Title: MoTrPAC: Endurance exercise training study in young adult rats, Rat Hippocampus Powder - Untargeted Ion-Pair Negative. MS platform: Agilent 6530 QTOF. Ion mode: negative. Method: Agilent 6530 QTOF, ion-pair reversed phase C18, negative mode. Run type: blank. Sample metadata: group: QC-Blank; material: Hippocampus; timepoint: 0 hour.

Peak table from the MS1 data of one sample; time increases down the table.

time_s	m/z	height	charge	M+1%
141	794.951	7.1e2	-	-
142	816.928	1.7e3	-	-
142	722.970	1.6e3	-	-
142	736.934	1.4e3	-	-
142	629.879	1.0e3	-	-
142	872.943	1.0e3	-	-
142	892.913	9.7e2	-	-
142	528.904	8.9e2	-	-
142	792.937	8.2e2	-	-
142	695.907	7.8e2	-	-
142	316.979	6.2e2	-	-
143	698.933	1.6e3	-	-
143	792.876	1.2e3	-	-
143	954.944	1.0e3	-	-
143	660.938	1.0e3	-	-
143	734.837	9.8e2	-	-
143	514.952	9.5e2	-	-
143	890.913	8.5e2	-	-
143	830.808	8.5e2	-	-
143	878.887	8.3e2	-	-
143	400.979	8.2e2	-	-
143	712.953	8.1e2	-	-
143	952.878	7.6e2	-	-
143	720.881	7.6e2	-	-
143	572.828	5.9e2	-	-
143	715.885	5.5e2	-	-
144	652.926	1.7e3	-	-
144	856.917	1.0e3	1	71
144	652.841	1.0e3	-	-
144	559.971	9.9e2	-	-
144	705.877	9.1e2	-	-
144	793.895	8.2e2	-	-
144	795.867	7.6e2	-	-
144	914.859	7.4e2	-	-
144	813.935	7.0e2	-	-
144	1042.965	6.1e2	-	-
145	700.926	1.3e3	-	-
145	608.907	1.3e3	-	-
145	790.941	9.2e2	-	-
145	815.935	8.7e2	-	-
145	672.944	8.3e2	-	-
145	932.908	8.2e2	-	-
145	699.917	8.1e2	-	-
145	724.966	8.1e2	-	-
146	554.970	1.4e3	-	-
146	617.921	1.2e3	-	-
146	726.986	1.0e3	-	-
146	775.920	9.2e2	-	-
146	754.886	9.1e2	-	-
146	648.856	7.4e2	-	-
146	378.903	6.5e2	-	-
147	960.966	1.0e3	-	-
147	549.883	8.0e2	-	-
147	615.923	8.0e2	-	-
147	803.979	7.8e2	-	-
147	533.919	6.8e2	-	-
148	557.974	1.4e3	-	-
148	880.960	1.3e3	-	-
148	435.965	1.1e3	-	-
148	754.942	8.4e2	-	-
148	750.814	7.7e2	-	-
148	517.958	7.5e2	-	-
148	609.914	6.5e2	-	-
149	593.951	1.5e3	-	-
149	636.880	1.4e3	-	-
149	896.935	1.3e3	-	-
149	687.916	1.0e3	-	-
149	456.929	8.1e2	-	-
149	791.880	7.8e2	-	-
149	624.873	7.7e2	-	-
149	826.886	6.0e2	-	-
150	630.871	1.1e3	-	-
150	830.826	8.1e2	-	-
150	980.932	7.8e2	-	-
150	699.926	7.8e2	-	-
150	970.839	7.6e2	-	-
150	873.866	6.7e2	-	-
150	560.882	6.7e2	-	-
151	516.956	1.7e3	-	-
151	708.881	1.3e3	-	-
151	780.936	1.2e3	-	-
151	618.923	1.2e3	-	-
151	752.898	1.1e3	-	-
151	822.943	1.1e3	-	-
151	787.888	9.0e2	-	-
151	808.918	7.0e2	-	-
152	776.916	1.4e3	-	-
152	636.971	1.4e3	-	-
152	872.884	1.2e3	-	-
152	590.935	1.1e3	-	-
152	494.936	1.1e3	-	-
152	1014.909	9.9e2	-	-
152	836.851	8.7e2	-	-
152	733.932	8.6e2	-	-
152	764.961	7.2e2	-	-
152	630.957	7.1e2	-	-
152	717.957	6.6e2	-	-
152	996.896	6.5e2	-	-
153	896.906	1.2e3	-	-
153	572.941	1.2e3	-	-
